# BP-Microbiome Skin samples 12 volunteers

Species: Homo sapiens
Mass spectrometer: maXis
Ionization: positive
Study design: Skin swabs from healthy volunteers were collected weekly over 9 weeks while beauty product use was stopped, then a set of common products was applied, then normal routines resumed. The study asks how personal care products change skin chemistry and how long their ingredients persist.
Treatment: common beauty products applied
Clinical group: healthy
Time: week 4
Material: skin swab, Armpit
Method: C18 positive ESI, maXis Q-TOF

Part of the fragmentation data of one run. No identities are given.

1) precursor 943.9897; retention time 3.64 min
943.9969  100, 573.1902  22, 678.5262  22, 165.0603  20, 656.9728  19, 80.9543  19, 560.8642  19, 376.9889  18, 602.0038  18, 408.8322  17, 924.6368  17, 162.0503  17, 300.1474  17, 645.3566  17, 608.2484  16, 805.9385  16, 739.3432  15, 319.8926  15, 358.7954  15, 306.9459  14, 605.8141  14, 509.8967  14

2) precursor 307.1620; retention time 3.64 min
307.1576  100, 270.0992  72, 262.0577  55, 289.1401  55, 215.1553  48, 300.6815  47, 305.1581  46, 169.1176  45, 228.9998  44, 251.1205  43, 249.1084  40, 284.0753  40, 133.1018  36, 193.0597  36, 199.1392  36, 232.1632  31, 294.1610  31, 185.9315  18, 101.0593  16

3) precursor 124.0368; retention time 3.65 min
92.5227  100

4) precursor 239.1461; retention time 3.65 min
172.1166  100, 205.0082  93, 184.9516  90, 203.0207  88, 153.0856  83, 223.1149  81, 111.1221  68, 198.9709  68, 187.8284  61, 161.0977  51, 176.9857  38

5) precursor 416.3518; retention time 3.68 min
416.3493  100, 194.1633  30, 163.0260  29, 392.9955  25, 287.0920  25, 359.1458  24, 205.0082  22, 349.1242  22, 274.1826  21, 205.0942  20, 281.1812  20, 213.1655  20, 414.2522  20, 297.8753  19, 253.1074  19, 261.0997  18, 308.1738  18, 315.0508  18, 377.0932  18, 97.0257  18, 207.0341  18, 293.9224  18

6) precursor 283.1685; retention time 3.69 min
130.0528  100, 107.0478  77, 95.0872  70, 141.0868  70, 181.7834  68, 139.1091  67, 129.0644  64, 139.0705  64, 140.0709  62, 197.0213  61, 189.1283  57, 205.1563  52, 264.1246  52, 125.0936  51, 189.1493  46, 205.2018  46, 201.0513  43, 265.2436  42, 185.8990  39, 255.0832  36

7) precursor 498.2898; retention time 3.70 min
498.2849  100, 441.1469  51, 173.0781  48, 479.2291  33, 403.3283  32, 156.0712  31, 237.1052  30, 481.2643  30, 155.0685  28, 83.0442  27, 261.1286  27, 429.3040  27, 80.9508  24, 221.1388  24, 351.1999  24, 306.1594  24, 496.2806  24, 495.2533  23, 239.0068  23, 416.3344  23, 492.7791  23, 133.0903  22

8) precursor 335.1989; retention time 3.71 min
162.0228  100, 318.1763  31, 144.0098  29, 97.0610  25, 137.1270  21, 157.0787  20, 97.0983  19, 83.0823  18, 289.8777  17, 130.0442  17, 116.0180  16, 117.0929  14, 277.2055  14, 319.2816  14, 217.0403  13, 157.1684  13, 265.0983  13, 317.1221  13, 257.1034  12, 296.1557  12, 149.9391  11, 215.1467  10

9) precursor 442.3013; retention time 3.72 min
442.3005  100, 329.1191  58, 217.1428  49, 269.7793  44, 173.1537  43, 173.1170  39, 299.1154  39, 147.1022  37, 331.1326  37, 300.1063  35, 189.1658  33, 355.1376  32, 129.0950  31, 167.0714  30, 325.1622  30, 140.0663  29, 173.0804  28, 367.1274  28, 393.9855  28, 358.1634  27, 236.9278  26, 245.1182  26

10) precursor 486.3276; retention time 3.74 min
486.3282  100, 103.0730  23, 129.0876  22, 87.0434  11, 339.9406  11, 307.1690  10, 332.8820  10, 289.1335  10, 173.1118  9, 191.1229  9, 147.1009  9, 193.1206  9, 231.0228  9, 268.1296  9, 365.8372  9, 425.9743  9, 443.1711  9, 177.1154  9, 217.1398  9, 469.3093  9, 484.3430  9, 125.0336  8

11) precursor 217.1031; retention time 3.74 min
217.1041  100, 173.0778  39, 128.9854  35, 119.0455  17, 195.1897  15, 181.1622  8

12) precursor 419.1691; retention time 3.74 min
173.0585  100, 247.1009  82, 205.0845  78, 235.0951  75, 217.0819  72, 159.0800  64, 265.1032  60, 184.0741  54, 245.0434  54, 266.1088  53, 125.0937  52, 206.0866  52, 401.1687  50, 323.1292  48, 399.0045  48, 167.0699  45, 173.0961  44, 191.0652  44, 223.1667  44, 202.0646  42, 249.0866  41, 223.0972  40

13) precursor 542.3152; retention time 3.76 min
498.4867  100, 542.3126  82, 125.0314  63, 261.1315  58, 139.1150  51, 519.5027  49, 518.9994  49, 470.5393  47, 127.0757  40, 441.1505  39, 247.9270  38, 217.1120  36, 303.0854  35, 371.0072  35, 489.1408  35, 537.1714  35, 359.2588  34, 423.4833  34, 438.2578  34, 521.9614  33, 315.1285  32, 485.5117  32

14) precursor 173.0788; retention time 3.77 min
173.0785  100, 156.1010  37, 153.9575  32, 150.1386  13

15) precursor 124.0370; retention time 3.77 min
82.0239  100, 100.0348  86, 124.0369  83

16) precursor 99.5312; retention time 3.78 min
96.0063  100, 88.0186  55

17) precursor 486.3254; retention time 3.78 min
486.3221  100, 265.1628  25, 90.0631  24, 427.7609  24, 451.2549  23, 379.2504  23, 103.0737  21, 255.9030  20, 87.0459  20, 101.0614  20, 253.1407  20, 350.1353  20, 206.1256  19, 254.1507  18, 330.2865  18, 270.9919  17, 279.1915  17, 346.8067  17, 158.1268  17, 177.1180  17, 162.0276  14, 176.9303  13

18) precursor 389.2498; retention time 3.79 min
389.2497  100, 271.0934  29, 91.0525  28, 326.9640  27, 329.1459  26, 342.1469  23, 355.1712  23, 369.2596  23, 167.0276  22, 308.0965  22, 387.2556  22, 347.9961  22, 241.2802  21, 233.0546  20, 291.0973  20, 235.1015  19, 351.1255  19, 374.2166  19, 369.1220  19, 387.2084  19, 359.4435  19, 258.1019  18

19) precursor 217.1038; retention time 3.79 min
217.1040  100, 196.0877  25, 193.0033  21, 131.9759  19, 203.1992  18, 173.0777  16, 206.9941  16, 130.9866  15, 178.0134  12, 201.1782  11, 193.1620  6

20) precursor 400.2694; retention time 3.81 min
400.2671  100, 373.0010  30, 149.1344  26, 197.1513  26, 157.0487  25, 237.9263  25, 239.1574  21, 222.1540  20, 124.0818  19, 185.1247  18, 298.9537  18, 342.3050  18, 298.0538  17, 365.2215  17, 341.2760  16, 373.1661  16, 376.1365  16, 380.1490  16, 345.0616  15, 145.1007  15, 188.0982  15, 397.8894  15

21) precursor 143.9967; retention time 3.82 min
122.0201  100, 125.0936  52, 106.0925  45, 125.9890  45, 97.9935  42, 104.0081  41, 128.0232  34

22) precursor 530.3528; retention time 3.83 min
530.3506  100, 103.0749  22, 491.1082  21, 205.0482  21, 152.9996  21, 398.1632  21, 97.9856  19, 102.9022  19, 207.1371  19, 216.8909  18, 349.9940  18, 387.8777  18, 343.2473  17, 143.1034  16, 514.3010  16, 205.0909  15, 289.1504  14, 349.9048  14, 288.1743  14, 297.2480  14, 164.9225  14, 165.0910  14

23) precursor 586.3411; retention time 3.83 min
586.3418  100, 160.9944  41, 289.0118  40, 448.2618  38, 298.1054  37, 561.8771  37, 173.0909  34, 163.0363  34, 89.0586  33, 261.1384  33, 194.9814  33, 243.1365  32, 276.8978  31, 293.1665  31, 305.1558  31, 569.3041  31, 409.1340  31, 210.0887  29, 370.1196  29, 326.1127  28, 549.0496  28, 217.1076  26

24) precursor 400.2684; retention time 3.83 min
400.2688  100, 104.1035  44, 211.0955  42, 162.0479  41, 197.1609  41, 256.0143  41, 349.1949  39, 253.0996  37, 298.2324  36, 338.7908  36, 102.0570  36, 395.0831  34, 223.0824  34, 183.1018  32, 300.2613  32, 99.0768  29, 144.0991  29, 189.1166  27, 340.0250  27, 359.2514  27, 398.2029  26, 131.0686  25

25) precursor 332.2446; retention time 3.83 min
332.2438  100, 100.9515  56, 250.9568  51, 150.0632  45, 256.0748  45, 313.9934  44, 320.8108  43, 149.0636  40, 201.0965  34, 255.2007  32, 207.1371  28, 330.1385  21, 314.0885  20, 218.2133  17

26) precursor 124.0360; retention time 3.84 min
100.0304  100, 97.9915  54, 124.0386  46, 91.0260  45

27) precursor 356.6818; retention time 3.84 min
184.0727  100, 268.1664  91, 179.0487  69, 76.0203  51, 186.0808  47, 337.1791  47, 135.8705  46, 306.1769  45, 186.7729  44, 305.1621  44, 121.1040  43, 150.1923  43, 147.1143  42, 313.2048  42, 104.1096  40, 288.9409  40, 340.1826  38, 137.1270  37, 348.1779  36, 299.0156  35, 194.9176  34, 279.1085  33

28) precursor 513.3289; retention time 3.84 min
103.0764  100, 179.9495  60, 197.0381  57, 135.0653  56, 375.0348  56, 401.8288  55, 252.0760  53, 197.1274  52, 131.0458  49, 176.1115  48, 473.2039  47, 498.2042  45, 226.0972  44, 284.9338  43, 358.0806  43, 355.0064  39, 413.0516  39, 302.9298  38, 445.1947  38, 453.2334  38, 463.1263  38, 431.2545  37

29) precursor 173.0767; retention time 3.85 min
173.0767  100, 155.1067  70, 150.0169  34, 127.1094  28, 132.1769  13

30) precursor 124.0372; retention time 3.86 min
124.0360  100, 107.0673  75

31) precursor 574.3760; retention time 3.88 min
574.3823  100, 117.0886  25, 107.0838  25, 473.0222  25, 191.1339  24, 232.9788  24, 420.7634  23, 489.8799  23, 161.0070  22, 135.0815  22, 482.0664  22, 129.0961  21, 531.2996  21, 515.1128  20, 517.2626  20, 557.3627  20, 571.2837  20, 372.1416  20, 355.1113  19, 379.0801  19, 133.0848  18, 250.1010  18

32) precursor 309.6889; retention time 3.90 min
220.1734  100, 111.0824  91, 85.0654  76, 177.1314  72, 179.0547  70, 118.0975  64, 163.1302  60, 99.0986  59, 123.1139  58, 107.0818  57, 121.0624  56, 211.0724  56, 244.2103  56, 278.0800  56, 162.0251  54, 195.0620  53, 117.0908  52, 124.0863  51, 185.1329  50, 132.1016  49, 258.1787  49, 284.1928  46

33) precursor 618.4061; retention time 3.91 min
618.4034  100, 583.0895  35, 616.3355  33, 268.1981  33, 103.0748  32, 478.1900  32, 177.1115  30, 197.1136  30, 289.1945  29, 483.3201  29, 132.1016  27, 173.1223  27, 298.9229  27, 342.0993  27, 501.2795  27, 139.0729  26, 168.0750  26, 172.0307  25, 200.0915  25, 532.1983  25, 519.8385  25, 556.8467  22

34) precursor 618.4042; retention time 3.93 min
618.4059  100, 345.1686  16, 103.0757  15, 264.9070  15, 129.0892  15, 559.9231  15, 437.2069  14, 196.8639  13, 101.0733  13, 284.9706  13, 533.5194  13, 561.1515  13, 581.3096  12, 376.8963  11, 415.0577  11, 133.0835  11, 297.1073  11, 377.0314  11, 479.3771  11, 173.1222  10, 333.9490  10, 583.0987  10

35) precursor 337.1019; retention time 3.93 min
335.1780  100, 278.1395  52, 80.9508  49, 195.9235  48, 188.0191  46, 311.0834  43, 294.9560  41, 321.2701  38, 81.0653  37, 169.9848  33, 285.9580  31, 208.2085  30, 306.8241  30, 242.2043  25, 189.9923  21, 219.0597  21, 182.9914  19, 276.1010  16, 261.1447  14, 237.1082  10

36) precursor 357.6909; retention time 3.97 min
357.6876  100, 161.1356  43, 86.1063  43, 306.1978  42, 258.1243  41, 349.1726  41, 153.1275  40, 164.0149  40, 261.2154  40, 167.1458  39, 268.1654  39, 162.0260  38, 184.0723  38, 348.6825  38, 151.1439  37, 169.1539  37, 104.1070  36, 157.0288  36, 325.2051  35, 88.0242  35, 300.0993  33, 168.1471  32

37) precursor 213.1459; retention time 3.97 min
195.1199  100, 213.1490  84, 189.0236  68, 150.0607  54, 157.0163  51, 170.9945  38, 204.1014  19

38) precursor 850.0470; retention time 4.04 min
850.0453  100, 808.9919  74, 807.9980  58, 227.9270  51, 251.1487  41, 460.6649  34, 182.0862  33, 191.0760  32, 254.9655  32, 684.0153  31, 795.3186  31, 336.1465  29, 411.9449  29, 459.2581  29, 179.1106  28, 294.8226  28, 374.0264  28, 535.3342  27, 583.9520  27, 359.9521  27, 571.6537  27, 652.8924  27

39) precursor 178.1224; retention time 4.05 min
178.1192  100, 174.9814  36, 86.0933  31, 118.0886  30, 162.0856  28, 91.0562  28, 119.0497  28, 131.0639  27, 131.9826  27, 141.1150  25, 149.0299  18

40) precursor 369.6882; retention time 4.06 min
184.0711  100, 361.1753  92, 186.0752  86, 182.1587  85, 177.1126  81, 209.1560  81, 326.2022  81, 263.0917  79, 104.1095  78, 211.1646  78, 229.1471  73, 134.1082  72, 123.0388  69, 299.9408  68, 352.1690  67, 259.0095  65, 351.1625  65, 116.0176  64, 255.2101  63, 351.2333  62, 313.2011  60, 189.1301  59

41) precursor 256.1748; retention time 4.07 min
234.0358  100, 163.1504  90, 173.0959  90, 89.0585  88, 151.0998  81, 163.0768  79, 179.1024  77, 82.0274  74, 154.1524  71, 123.0520  69, 161.1431  59, 187.0309  56, 223.1357  56, 239.1358  53, 220.0788  52

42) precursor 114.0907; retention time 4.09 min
114.0930  100, 83.2146  30, 111.5164  6, 111.5311  4, 75.5772  3

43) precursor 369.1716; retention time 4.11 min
253.1933  100, 213.1633  91, 184.0720  52, 197.1328  42, 104.1070  33, 351.1641  26, 351.1962  22, 162.0225  20, 271.2071  20, 145.1024  18, 161.0952  18, 182.1088  17, 146.1043  15, 254.1984  14, 187.1446  13, 369.1732  13, 93.0738  13, 201.1302  13, 121.1039  13, 175.1104  12, 109.0988  12, 135.1161  12

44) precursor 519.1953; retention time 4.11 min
519.1978  100, 107.0858  17, 77.1039  16, 406.2639  15, 497.9910  14, 504.1227  14, 498.4969  14, 165.0527  13, 477.0123  13, 278.1494  13, 507.4978  13, 507.9998  13, 327.1760  13, 517.2805  13, 207.0284  12, 289.2314  12, 249.1493  12, 516.2885  11, 517.2398  11, 285.9950  11, 201.1218  11, 355.1973  11

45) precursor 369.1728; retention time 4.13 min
184.0759  100, 253.1942  87, 311.1263  66, 213.1633  63, 117.0899  54, 352.1692  49, 104.1081  49, 281.1768  49, 351.1664  48, 271.2069  45, 254.1944  45, 369.1680  36, 176.1036  34, 183.1189  34, 197.1324  34, 272.1730  33, 164.0174  32, 159.1182  31, 162.0228  31, 177.1260  31, 111.0404  31, 346.9326  30

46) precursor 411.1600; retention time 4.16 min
411.1626  100, 253.1900  58, 142.9418  40, 127.0742  28, 205.1961  26, 160.9513  26, 82.9500  25, 371.1870  25, 135.1160  24, 351.1633  24, 197.1273  24, 157.1059  23, 327.1184  23, 267.0401  23, 271.2076  23, 272.2400  23, 191.0651  22, 198.1389  22, 352.1685  22, 141.0584  21, 170.1376  21, 177.1682  20

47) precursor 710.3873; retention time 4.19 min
278.1904  100, 279.1907  27, 233.1331  22, 205.1021  10, 278.0498  7, 178.0875  6, 204.0984  6, 278.2556  6, 80.9615  6, 448.1646  6, 455.2031  5, 340.1603  5, 390.8191  5, 193.1232  5, 198.9203  5, 364.1697  5, 457.1901  5, 234.1452  5, 235.1470  5, 89.0529  4, 189.0727  4, 317.9684  4

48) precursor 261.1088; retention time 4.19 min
261.1123  100, 193.0154  22, 215.1494  21, 221.0500  20, 201.0850  19, 222.0146  19, 242.0990  17, 192.0886  16, 204.0586  14, 219.9756  8, 173.0358  5

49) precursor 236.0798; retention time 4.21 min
236.0797  100, 214.0632  10, 163.0250  9, 186.9576  9, 125.0368  9, 195.1729  9, 194.9480  9, 203.0179  8, 156.0742  8, 90.0631  8, 157.0287  8, 149.0615  7, 84.0800  7, 167.0353  7, 145.0144  7, 177.0889  6, 155.0744  3

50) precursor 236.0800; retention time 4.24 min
236.0813  100, 155.0709  27, 156.0724  22, 84.0508  22, 181.0657  20, 115.1115  19, 207.0598  17, 167.0070  15, 190.1622  15, 99.9870  15, 218.1103  15, 150.0558  14, 163.0412  14, 145.0216  13, 229.0840  13, 195.9596  10, 135.1091  8, 216.0835  7

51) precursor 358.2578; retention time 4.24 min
358.2581  100, 92.9381  24, 276.9306  23, 215.0503  21, 145.0474  21, 265.2564  19, 156.1431  19, 155.1399  18, 265.1302  18, 95.0833  17, 240.0927  17, 184.0686  16, 144.1157  16, 169.1563  15, 163.0768  15, 111.0508  14, 151.1438  14, 343.0518  14, 229.1201  13, 289.1502  12, 184.0066  12, 288.9170  10

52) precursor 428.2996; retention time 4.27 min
428.3022  100, 85.0324  27, 93.0781  25, 145.0504  25, 99.0836  23, 351.1888  22, 244.0176  21, 229.0721  20, 378.1595  20, 151.1072  20, 239.1913  19, 397.2315  18, 253.1629  18, 353.0016  18, 380.9207  18, 207.1686  17, 217.1984  17, 411.2396  17, 167.0174  15, 413.2415  15, 370.9729  15, 410.2163  15

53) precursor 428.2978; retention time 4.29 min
428.2987  100, 145.0480  25, 159.0982  23, 99.0828  23, 409.1782  23, 203.1239  22, 323.9266  22, 340.1423  22, 107.0879  21, 189.1658  21, 95.0504  21, 375.2196  21, 234.9888  20, 333.2012  20, 391.2047  20, 281.9819  20, 393.2243  18, 171.1063  17, 329.0161  17, 140.0733  17, 231.1407  17, 309.2036  17

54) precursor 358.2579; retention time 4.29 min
358.2572  100, 123.0455  31, 136.0536  30, 212.8726  30, 345.0211  29, 342.1543  29, 190.9691  26, 356.0859  26, 245.1368  25, 138.1298  25, 189.1057  25, 159.1082  23, 161.1174  23, 164.0862  23, 259.0673  22, 261.1320  22, 356.2461  21, 355.2686  20, 212.0439  19, 323.1829  19, 297.1863  18, 162.0226  17

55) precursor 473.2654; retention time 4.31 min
473.2679  100, 277.2149  43, 193.1620  38, 471.2549  32, 457.2331  28, 179.1424  20, 94.0781  20, 179.0495  19, 259.2075  18, 194.1551  18, 200.9020  18, 279.9693  18, 181.1568  17, 163.1176  17, 252.9605  17, 270.0602  16, 150.8947  16, 220.0141  16, 174.1018  16, 380.2111  16, 95.0989  15, 132.1084  15

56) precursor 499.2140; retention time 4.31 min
499.2148  100, 497.3394  17, 389.1472  17, 312.1257  15, 239.1790  14, 177.1048  14, 467.7753  14, 247.1109  13, 445.2241  13, 464.0251  13, 497.2640  12, 233.0243  12, 167.1099  11, 298.1843  11, 453.9024  10, 320.9033  10, 267.1216  9, 290.7074  9, 437.8724  8, 289.1977  8, 369.1832  8, 497.4236  8

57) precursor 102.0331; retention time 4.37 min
88.0212  100, 79.0166  21, 97.0284  20, 87.9608  10

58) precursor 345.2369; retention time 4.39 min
167.9358  100, 129.0713  88, 130.0517  87, 229.1173  81, 98.9819  79, 327.1929  76, 215.1147  72, 285.3031  71, 195.1259  65, 107.0838  63, 327.2230  60, 343.1295  60, 240.2317  59, 264.0796  56, 284.2967  52, 255.2231  49, 153.0734  48, 177.0493  43, 270.2040  41, 322.0868  39, 239.2959  8

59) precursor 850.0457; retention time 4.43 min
807.9948  100, 808.9973  27, 584.0013  26, 614.2146  26, 321.9580  24, 193.0818  23, 314.2010  23, 384.1670  23, 850.0408  23, 591.3599  21, 608.1895  20, 709.2039  20, 620.9926  20, 500.9942  19, 319.9459  18, 369.1371  18, 831.2988  18, 331.1902  18, 464.8345  18, 149.0591  17, 307.0260  17, 368.9805  17

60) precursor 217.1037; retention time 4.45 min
217.1051  100, 173.1091  28, 158.1543  26, 97.0669  24, 108.0879  21, 149.0009  20, 174.0808  17, 183.1313  5
